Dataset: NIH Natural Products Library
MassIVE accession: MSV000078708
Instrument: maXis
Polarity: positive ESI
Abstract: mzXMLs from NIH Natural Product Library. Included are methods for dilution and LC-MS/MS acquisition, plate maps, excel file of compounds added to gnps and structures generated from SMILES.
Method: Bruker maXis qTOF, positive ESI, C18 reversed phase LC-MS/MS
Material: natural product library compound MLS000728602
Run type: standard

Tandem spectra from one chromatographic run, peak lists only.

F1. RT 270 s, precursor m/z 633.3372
m_z: [435.995, 320.183, 282.093, 281.152, 264.154, 246.133, 221.138, 219.118, 217.105, 205.094, 195.118, 193.100, 181.091, 181.064, 172.086, 171.124, 169.101, 167.086, 162.099, 161.098, 155.089, 151.084, 147.083, 145.098, 143.087, 135.088, 134.099, 131.087, 129.071, 121.064, 119.087, 119.049, 117.070, 109.978, 107.047, 105.073]
abundance: [286, 249, 260, 378, 373, 232, 297, 232, 254, 238, 481, 232, 270, 243, 254, 308, 503, 227, 432, 1000, 265, 346, 697, 254, 470, 313, 227, 470, 308, 416, 292, 232, 773, 270, 265, 270]

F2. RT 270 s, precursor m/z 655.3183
m_z: [620.684, 596.032, 546.243, 456.848, 432.181, 356.130, 355.132, 343.109, 341.170, 340.163, 340.005, 339.205, 339.158, 339.102, 337.122, 331.721, 284.166, 274.955, 268.978, 268.824, 257.074, 252.921, 241.178, 241.119, 215.805, 213.050, 201.086, 195.013, 179.117, 158.193, 156.067, 133.064, 128.928, 120.160, 106.073, 104.070]
abundance: [22, 18, 22, 21, 21, 21, 19, 22, 176, 263, 20, 22, 1000, 19, 20, 23, 26, 20, 22, 21, 21, 20, 20, 17, 18, 18, 37, 22, 28, 17, 21, 21, 18, 18, 19, 20]

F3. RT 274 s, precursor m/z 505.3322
m_z: [505.337, 489.112, 440.023, 394.134, 388.849, 380.050, 368.858, 314.062, 266.175, 258.916, 253.012, 251.063, 229.958, 226.902, 119.045]
abundance: [1000, 222, 53, 155, 48, 111, 213, 150, 155, 116, 63, 92, 169, 213, 213]

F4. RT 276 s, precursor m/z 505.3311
m_z: [505.337, 503.344, 484.786, 480.702, 477.992, 471.297, 457.137, 451.500, 447.297, 441.014, 437.960, 419.258, 419.070, 417.251, 393.886, 369.153, 346.939, 322.120, 322.045, 314.882, 313.199, 308.836, 285.907, 269.079, 267.915, 245.996, 239.157, 239.093, 238.069, 236.164, 224.993, 215.884, 148.904, 111.048, 99.075]
abundance: [1000, 34, 55, 39, 27, 54, 33, 58, 51, 25, 30, 36, 36, 42, 18, 35, 37, 37, 20, 33, 41, 34, 29, 36, 31, 41, 34, 48, 44, 31, 40, 34, 36, 38, 33]

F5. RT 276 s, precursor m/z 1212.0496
m_z: [1099.985, 990.555, 972.641, 945.992, 945.099, 944.986, 944.151, 943.989, 894.385, 822.659, 820.189, 803.082, 797.840, 787.697, 724.254, 627.710, 612.623, 405.893, 352.082, 310.076, 309.069, 295.148, 294.089, 293.781, 293.178, 293.065, 292.306, 292.066, 291.065, 290.807, 288.142, 263.051, 201.114, 199.936, 188.898, 153.857]
abundance: [43, 80, 54, 82, 51, 77, 91, 474, 65, 139, 114, 105, 85, 57, 128, 82, 57, 94, 77, 99, 224, 91, 131, 51, 108, 77, 51, 196, 1000, 82, 116, 60, 136, 114, 128, 54]

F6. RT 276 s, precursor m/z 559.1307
m_z: [525.288, 494.179, 474.461, 465.143, 441.992, 426.983, 400.474, 380.865, 358.067, 348.862, 338.894, 309.064, 300.092, 293.798, 292.187, 292.072, 291.110, 291.061, 289.201, 288.051, 270.878, 240.915, 168.918, 139.056]
abundance: [166, 126, 158, 134, 142, 36, 20, 229, 178, 202, 71, 142, 43, 28, 130, 178, 107, 1000, 174, 174, 130, 194, 146, 186]

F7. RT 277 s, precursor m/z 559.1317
m_z: [464.104, 433.899, 432.090, 422.095, 418.121, 392.844, 386.851, 385.228, 359.235, 349.357, 346.028, 345.251, 340.129, 339.975, 323.182, 315.076, 309.078, 299.093, 298.061, 297.803, 297.058, 293.136, 292.070, 291.160, 291.130, 291.063, 289.157, 288.149, 251.994, 242.924, 213.126, 183.027, 181.166, 180.863, 175.096, 102.065]
abundance: [171, 233, 318, 403, 256, 140, 364, 194, 256, 279, 256, 295, 217, 271, 364, 264, 434, 326, 333, 256, 248, 233, 729, 279, 124, 1000, 434, 388, 473, 295, 295, 217, 271, 264, 364, 380]

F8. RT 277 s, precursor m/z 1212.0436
m_z: [1172.279, 1112.681, 1093.788, 1023.211, 1014.102, 1013.278, 945.968, 945.008, 944.990, 944.002, 942.903, 903.178, 901.708, 890.732, 806.283, 769.664, 765.049, 658.026, 649.847, 625.742, 604.111, 482.794, 384.915, 374.071, 313.005, 309.071, 294.146, 292.066, 291.064, 257.110, 254.760, 250.177, 224.743, 222.220, 123.946, 110.072]
abundance: [136, 223, 146, 180, 184, 126, 146, 165, 184, 704, 155, 219, 141, 146, 136, 146, 141, 126, 165, 160, 126, 184, 151, 146, 199, 233, 121, 379, 1000, 243, 194, 155, 170, 194, 238, 214]

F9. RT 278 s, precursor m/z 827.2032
m_z: [679.737, 668.997, 641.044, 581.918, 560.127, 544.905, 515.002, 514.402, 481.169, 440.951, 433.104, 432.095, 431.098, 430.825, 428.008, 422.078, 343.928, 336.900, 312.217, 310.074, 309.073, 306.076, 305.909, 301.929, 300.026, 297.010, 295.100, 293.060, 292.109, 292.068, 291.065, 290.281, 270.083, 223.212, 220.940, 171.994]
abundance: [49, 45, 59, 66, 53, 48, 55, 45, 64, 63, 46, 154, 245, 52, 57, 56, 64, 55, 53, 124, 74, 53, 46, 48, 67, 55, 60, 49, 63, 168, 1000, 50, 52, 67, 48, 67]

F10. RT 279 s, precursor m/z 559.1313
m_z: [486.901, 464.134, 463.174, 447.815, 447.238, 431.092, 423.724, 396.877, 394.889, 374.017, 342.866, 334.202, 316.313, 315.062, 311.086, 310.068, 309.196, 309.086, 307.072, 306.064, 292.071, 292.007, 291.069, 291.021, 290.957, 289.092, 279.006, 269.308, 269.089, 265.049, 221.123, 207.053, 189.026, 155.109, 113.999, 110.091]
abundance: [149, 461, 164, 123, 154, 292, 159, 241, 185, 138, 190, 113, 113, 282, 174, 133, 179, 323, 261, 318, 672, 118, 1000, 215, 226, 215, 220, 220, 190, 149, 287, 205, 113, 154, 174, 220]

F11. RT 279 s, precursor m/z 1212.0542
m_z: [1096.864, 1050.557, 1010.625, 945.098, 945.052, 944.996, 943.991, 903.094, 894.877, 883.281, 863.945, 787.596, 774.718, 764.674, 755.768, 737.890, 723.750, 681.025, 656.857, 589.959, 565.775, 549.784, 530.771, 504.903, 478.161, 475.241, 458.704, 334.868, 315.051, 309.210, 309.080, 306.717, 292.065, 291.062, 287.254, 277.144]
abundance: [118, 122, 192, 135, 257, 127, 286, 155, 151, 151, 147, 163, 122, 143, 171, 143, 118, 143, 122, 114, 131, 118, 114, 180, 159, 155, 192, 159, 135, 143, 253, 139, 208, 1000, 237, 184]

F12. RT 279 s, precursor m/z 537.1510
m_z: [506.290, 389.050, 293.099, 271.089, 270.087, 269.200, 269.169, 269.082, 268.857, 266.087, 255.061, 254.059, 254.007, 251.991, 249.133, 247.838, 244.204, 237.971, 235.045, 226.064, 221.256, 219.209, 184.868, 180.029, 179.159, 177.915, 171.144, 162.982, 159.050, 156.974, 142.036, 137.929, 137.023, 115.004, 107.965, 104.953]
abundance: [11, 12, 11, 36, 172, 12, 11, 1000, 12, 10, 22, 113, 12, 13, 14, 11, 11, 11, 12, 55, 11, 14, 10, 11, 11, 14, 11, 15, 12, 13, 11, 12, 34, 12, 10, 11]

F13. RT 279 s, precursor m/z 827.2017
m_z: [674.610, 561.909, 557.530, 525.840, 516.955, 509.300, 464.095, 448.750, 432.090, 431.100, 431.060, 420.844, 409.111, 404.131, 379.836, 372.045, 320.903, 317.110, 311.069, 310.077, 309.076, 306.058, 293.065, 292.878, 292.066, 291.066, 275.698, 274.912, 269.079, 263.884, 246.158, 214.899, 158.965, 156.105, 153.850, 147.006]
abundance: [63, 107, 72, 80, 87, 54, 89, 61, 115, 107, 120, 91, 102, 98, 87, 72, 135, 87, 104, 91, 159, 74, 185, 91, 402, 1000, 135, 78, 72, 72, 74, 67, 89, 76, 70, 65]

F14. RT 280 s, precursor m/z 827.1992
m_z: [759.388, 687.370, 643.742, 641.310, 635.884, 624.701, 599.920, 588.973, 576.175, 565.519, 562.867, 537.131, 531.725, 484.886, 470.903, 468.070, 467.910, 467.820, 383.008, 347.005, 341.912, 319.102, 313.956, 310.868, 309.067, 303.268, 293.235, 292.078, 291.065, 288.916, 268.824, 243.138, 228.930]
abundance: [111, 236, 160, 278, 250, 215, 146, 132, 167, 229, 264, 278, 174, 83, 236, 278, 306, 229, 292, 188, 229, 174, 174, 264, 264, 181, 104, 167, 1000, 257, 243, 201, 264]

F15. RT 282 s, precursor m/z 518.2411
m_z: [504.339, 503.946, 473.259, 464.022, 422.217, 409.352, 394.707, 341.242, 337.941, 308.976, 273.106, 252.183, 251.182, 250.182, 231.966, 220.845, 213.768, 185.136, 128.952]
abundance: [278, 211, 478, 378, 467, 89, 122, 333, 422, 355, 311, 456, 367, 1000, 544, 367, 389, 111, 333]

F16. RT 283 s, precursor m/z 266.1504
m_z: [254.058, 227.067, 226.126, 226.064, 225.051, 221.932, 200.051, 179.959, 167.194, 163.921, 159.048, 153.031, 139.989, 137.025, 137.001]
abundance: [481, 116, 22, 1000, 109, 111, 72, 84, 62, 109, 109, 67, 128, 210, 86]

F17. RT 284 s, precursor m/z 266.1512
m_z: [254.059, 252.193, 226.276, 226.096, 226.066, 225.136, 225.080, 225.058, 222.041, 217.070, 209.953, 207.816, 177.957, 173.910, 169.928, 163.970, 159.044, 157.056, 137.027, 112.994]
abundance: [428, 233, 57, 219, 1000, 157, 167, 219, 205, 209, 152, 238, 176, 105, 81, 176, 133, 205, 219, 167]

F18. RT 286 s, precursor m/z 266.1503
m_z: [256.918, 254.060, 237.909, 228.933, 227.163, 227.070, 226.063, 225.788, 225.056, 223.024, 220.118, 217.204, 210.040, 204.014, 192.907, 185.065, 159.905, 156.179, 150.977, 147.044, 146.104, 137.023]
abundance: [138, 408, 183, 78, 69, 41, 1000, 197, 183, 128, 170, 257, 147, 101, 165, 147, 188, 156, 252, 193, 211, 349]

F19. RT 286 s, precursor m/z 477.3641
m_z: [475.328, 470.169, 387.265, 331.206, 322.138, 308.990, 291.194, 254.083, 252.183, 251.245, 251.178, 250.181, 250.086, 249.142, 198.957, 192.026, 177.130, 105.057]
abundance: [92, 125, 72, 69, 69, 75, 105, 108, 174, 92, 174, 1000, 121, 134, 16, 128, 56, 98]

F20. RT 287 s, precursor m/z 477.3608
m_z: [444.330, 417.222, 384.392, 371.093, 341.066, 338.765, 276.823, 253.186, 251.183, 251.104, 250.179, 248.803, 240.912, 223.239, 188.113, 175.035, 154.968, 144.040, 132.118, 126.024, 122.880]
abundance: [138, 104, 104, 130, 108, 123, 145, 123, 238, 104, 1000, 204, 104, 37, 123, 138, 74, 156, 52, 138, 171]

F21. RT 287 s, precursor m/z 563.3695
m_z: [563.374, 560.188, 538.743, 507.917, 505.050, 492.202, 471.979, 455.963, 430.279, 429.293, 417.251, 379.204, 371.876, 368.743, 361.188, 337.093, 336.713, 331.895, 319.219, 289.888, 282.835, 271.032, 268.179, 235.032, 234.910, 231.942, 212.029, 130.008]
abundance: [1000, 99, 90, 31, 149, 124, 99, 140, 99, 50, 99, 118, 84, 193, 53, 152, 134, 84, 37, 112, 112, 75, 115, 68, 75, 16, 87, 43]

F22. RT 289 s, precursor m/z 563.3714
m_z: [561.301, 559.656, 556.037, 519.810, 506.841, 500.165, 493.997, 475.848, 470.221, 465.803, 460.830, 446.661, 438.088, 428.720, 422.794, 416.207, 403.914, 397.230, 348.156, 343.917, 337.155, 336.096, 335.126, 302.936, 296.698, 290.906, 286.058, 275.156, 273.179, 242.986, 224.242, 183.067, 158.063, 142.181, 139.077, 136.991]
abundance: [623, 812, 792, 868, 661, 944, 1000, 698, 925, 812, 887, 774, 944, 849, 680, 792, 887, 887, 623, 812, 642, 792, 812, 585, 774, 698, 623, 623, 717, 1000, 642, 698, 717, 680, 887, 585]

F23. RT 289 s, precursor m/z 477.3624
m_z: [421.449, 414.146, 341.801, 335.374, 315.062, 313.125, 301.113, 271.048, 267.101, 252.772, 251.217, 251.182, 250.253, 250.178, 249.152, 222.908, 159.103, 144.129, 121.837]
abundance: [38, 99, 68, 159, 71, 148, 93, 123, 126, 79, 41, 356, 38, 1000, 126, 90, 27, 112, 38]

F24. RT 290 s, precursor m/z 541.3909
m_z: [453.955, 448.034, 397.901, 395.202, 368.453, 351.074, 350.820, 298.924, 289.275, 286.042, 285.994, 285.734, 285.153, 285.120, 285.092, 284.706, 284.100, 283.237, 283.174, 283.096, 282.996, 266.139, 258.999, 254.217, 253.852, 253.142, 250.139, 234.864, 223.137, 207.051, 188.165, 163.822, 152.965, 132.956, 125.897, 117.090]
abundance: [49, 62, 54, 25, 58, 42, 42, 68, 32, 65, 57, 46, 23, 54, 59, 25, 238, 29, 32, 1000, 48, 55, 45, 57, 65, 55, 67, 54, 43, 62, 78, 81, 70, 62, 28, 70]

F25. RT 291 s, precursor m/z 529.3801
m_z: [529.382, 483.366, 482.383, 464.395, 461.201, 409.780, 383.300, 343.256, 342.267, 337.711, 337.024, 331.949, 321.988, 317.011, 300.095, 298.907, 297.082, 284.102, 283.105, 270.167, 269.191, 269.076, 268.191, 267.134, 266.815, 266.159, 266.133, 250.184, 226.959, 216.847, 192.901, 180.954, 178.970, 156.132, 140.146, 110.058]
abundance: [615, 239, 523, 358, 395, 358, 257, 339, 734, 229, 404, 312, 486, 303, 239, 330, 257, 266, 275, 367, 275, 284, 716, 239, 440, 358, 339, 1000, 385, 523, 257, 367, 468, 303, 816, 449]

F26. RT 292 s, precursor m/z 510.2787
m_z: [482.790, 453.731, 451.241, 435.119, 370.163, 362.082, 353.038, 345.066, 308.022, 299.072, 291.048, 285.103, 284.100, 283.094, 283.000, 281.004, 263.018, 255.011, 254.989, 254.747, 252.180, 251.178, 251.000, 250.178, 250.121, 233.756, 207.876, 195.122, 191.076, 180.155, 169.918, 168.039, 151.193, 121.074, 105.905, 105.032]
abundance: [61, 52, 52, 63, 54, 67, 76, 84, 58, 59, 63, 67, 130, 693, 67, 58, 45, 58, 104, 45, 97, 149, 54, 1000, 102, 80, 56, 76, 86, 104, 46, 50, 89, 73, 65, 74]

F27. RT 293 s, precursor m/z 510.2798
m_z: [498.249, 462.352, 428.997, 382.066, 350.068, 348.056, 335.178, 325.038, 286.159, 285.813, 285.059, 284.092, 283.093, 282.960, 277.144, 257.024, 252.959, 251.184, 250.256, 250.181, 249.140, 221.994, 216.042, 213.056, 197.069, 175.080, 168.047, 165.836]
abundance: [27, 73, 81, 114, 97, 89, 122, 97, 51, 38, 76, 173, 368, 116, 97, 86, 49, 322, 41, 1000, 57, 95, 122, 105, 14, 73, 132, 81]

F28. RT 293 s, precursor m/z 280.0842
m_z: [277.038, 273.031, 269.035, 267.043, 262.099, 251.016, 245.016, 230.007, 227.995, 227.046, 223.090, 223.039, 214.838, 213.016, 212.052, 206.078, 201.027, 199.042, 197.034, 195.943, 183.906, 183.030, 180.984, 168.051, 162.972, 162.906, 150.033, 149.040, 144.014, 136.996, 121.067]
abundance: [80, 138, 142, 280, 69, 130, 142, 149, 96, 142, 115, 169, 61, 180, 257, 142, 142, 199, 188, 195, 119, 50, 303, 111, 142, 119, 146, 169, 46, 176, 1000]

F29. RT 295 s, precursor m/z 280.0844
m_z: [272.045, 265.056, 260.070, 241.048, 240.005, 239.034, 237.152, 229.039, 228.037, 223.048, 221.040, 214.060, 212.055, 208.054, 196.969, 177.048, 175.014, 168.041, 167.040, 163.008, 158.098, 155.079, 153.022, 150.030, 149.030, 144.031, 140.053, 136.119, 136.082, 125.019, 122.067, 122.035, 121.064, 115.074]
abundance: [145, 136, 120, 136, 114, 120, 117, 114, 130, 111, 120, 201, 161, 154, 130, 136, 130, 296, 133, 123, 136, 108, 182, 188, 170, 151, 130, 123, 108, 142, 117, 142, 1000, 123]

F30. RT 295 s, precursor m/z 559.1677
m_z: [407.037, 394.427, 393.202, 353.188, 335.845, 333.086, 317.291, 310.970, 302.074, 301.072, 300.202, 300.099, 300.087, 300.076, 300.050, 299.365, 299.179, 299.071, 297.237, 296.256, 283.097, 280.081, 269.030, 264.072, 234.892, 225.068, 215.130, 214.972, 201.111, 196.046, 119.846]
abundance: [372, 264, 198, 240, 165, 281, 240, 322, 273, 306, 273, 380, 322, 306, 298, 91, 306, 1000, 165, 198, 190, 215, 141, 99, 380, 190, 289, 380, 281, 463, 339]

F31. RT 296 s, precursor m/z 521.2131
m_z: [513.012, 476.096, 433.937, 419.282, 416.828, 372.867, 357.103, 344.659, 324.866, 312.309, 291.718, 291.171, 285.106, 283.098, 269.047, 263.183, 262.183, 262.115, 261.185, 261.116, 252.041, 229.256, 219.118, 124.841, 121.065]
abundance: [179, 110, 156, 29, 173, 162, 237, 139, 208, 121, 98, 168, 231, 254, 266, 249, 225, 254, 318, 804, 208, 162, 220, 353, 1000]

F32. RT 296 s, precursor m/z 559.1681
m_z: [510.140, 501.434, 463.251, 425.463, 424.888, 387.955, 383.191, 380.139, 376.670, 350.056, 345.084, 333.206, 332.857, 302.136, 301.120, 301.065, 300.771, 300.268, 300.076, 299.189, 299.067, 297.251, 289.820, 283.089, 278.328, 274.866, 261.111, 202.987, 190.886, 177.920, 160.106, 141.143, 127.122, 107.088]
abundance: [248, 64, 135, 404, 241, 291, 291, 177, 383, 270, 354, 383, 241, 333, 248, 489, 270, 206, 418, 454, 1000, 199, 241, 596, 142, 227, 220, 156, 284, 234, 326, 121, 291, 255]

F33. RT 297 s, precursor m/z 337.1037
m_z: [324.041, 298.075, 279.099, 278.059, 275.811, 260.093, 244.067, 237.912, 237.066, 232.088, 232.036, 218.076, 215.078, 204.079, 203.070, 199.953, 190.076, 176.083, 175.083, 174.986, 160.016, 155.055, 147.078, 144.070, 131.061, 128.061, 119.087, 118.976, 100.074]
abundance: [83, 203, 255, 26, 73, 193, 188, 333, 208, 234, 172, 177, 266, 271, 1000, 245, 198, 177, 219, 297, 297, 271, 203, 255, 297, 307, 208, 151, 224]

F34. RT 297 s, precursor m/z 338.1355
m_z: [321.124, 289.143, 261.089, 260.084, 258.903, 258.861, 243.058, 225.059, 217.090, 215.072, 205.076, 204.934, 204.072, 203.137, 203.073, 199.832, 176.085, 171.077, 161.098, 160.071, 158.103, 150.025, 147.083, 144.158, 138.077, 128.055, 110.060]
abundance: [203, 115, 177, 425, 80, 195, 234, 119, 102, 252, 164, 155, 199, 40, 1000, 128, 181, 115, 239, 164, 128, 217, 137, 128, 296, 164, 203]

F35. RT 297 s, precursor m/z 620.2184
m_z: [618.049, 602.492, 564.796, 555.882, 552.850, 521.786, 509.313, 483.823, 477.317, 472.204, 466.792, 451.508, 415.164, 410.667, 362.051, 361.113, 360.247, 360.108, 343.806, 336.845, 286.146, 284.196, 284.103, 283.092, 281.141, 252.079, 226.917, 185.168, 169.019, 158.965, 152.171, 109.885]
abundance: [123, 45, 109, 76, 95, 129, 81, 42, 137, 87, 81, 162, 112, 62, 50, 48, 87, 98, 154, 123, 34, 50, 140, 1000, 70, 95, 134, 123, 129, 132, 109, 151]

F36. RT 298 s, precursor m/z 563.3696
m_z: [561.356, 537.086, 495.848, 467.807, 451.656, 451.495, 445.002, 440.220, 397.262, 384.908, 376.836, 334.165, 330.345, 307.149, 298.322, 288.906, 283.100, 281.148, 230.922, 203.066, 165.114, 157.835, 139.070, 118.090]
abundance: [1000, 531, 125, 281, 83, 427, 427, 177, 385, 365, 281, 396, 427, 375, 271, 250, 240, 312, 125, 469, 375, 198, 458, 208]

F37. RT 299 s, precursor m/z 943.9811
m_z: [943.992, 943.975, 926.710, 848.692, 847.434, 770.017, 756.715, 722.797, 719.996, 715.225, 707.903, 702.766, 660.949, 569.797, 568.951, 565.117, 558.056, 529.039, 526.949, 520.804, 515.043, 500.218, 428.951, 410.150, 400.840, 373.105, 370.963, 347.885, 326.112, 319.226, 301.054, 283.988, 283.093, 282.257, 132.989, 129.924]
abundance: [1000, 336, 262, 262, 402, 318, 336, 430, 308, 336, 280, 365, 280, 383, 346, 299, 374, 234, 486, 308, 514, 224, 290, 234, 374, 290, 243, 280, 252, 243, 299, 299, 467, 355, 430, 271]

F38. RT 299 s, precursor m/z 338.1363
m_z: [327.126, 281.111, 261.159, 260.099, 258.893, 255.049, 220.020, 214.987, 205.056, 204.076, 203.068, 194.072, 188.072, 186.987, 175.078, 157.056, 144.088, 144.062, 133.064, 130.999, 111.934]
abundance: [241, 76, 294, 482, 171, 147, 29, 194, 71, 477, 1000, 276, 188, 235, 282, 171, 188, 288, 171, 241, 124]

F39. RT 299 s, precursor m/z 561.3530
m_z: [561.346, 558.009, 550.727, 541.120, 535.164, 425.820, 403.830, 390.897, 380.414, 368.812, 360.122, 358.790, 342.383, 313.220, 308.909, 300.095, 285.210, 282.983, 268.016, 227.127, 163.140, 135.005]
abundance: [1000, 578, 289, 489, 667, 400, 467, 333, 56, 500, 367, 267, 433, 478, 411, 533, 578, 355, 178, 544, 333, 411]

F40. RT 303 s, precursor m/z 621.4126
m_z: [621.419, 619.603, 619.271, 612.726, 589.983, 586.888, 576.826, 565.453, 533.857, 533.356, 512.935, 512.251, 506.586, 471.949, 455.054, 432.288, 429.297, 424.978, 421.163, 395.863, 387.215, 371.853, 367.037, 365.795, 364.107, 362.881, 356.877, 351.872, 331.210, 300.174, 273.179, 253.256, 233.062, 129.983, 124.084, 117.071]
abundance: [1000, 15, 20, 18, 22, 15, 20, 21, 16, 15, 19, 18, 36, 23, 16, 16, 15, 21, 20, 19, 19, 15, 15, 18, 17, 16, 16, 20, 23, 21, 22, 25, 16, 16, 26, 20]
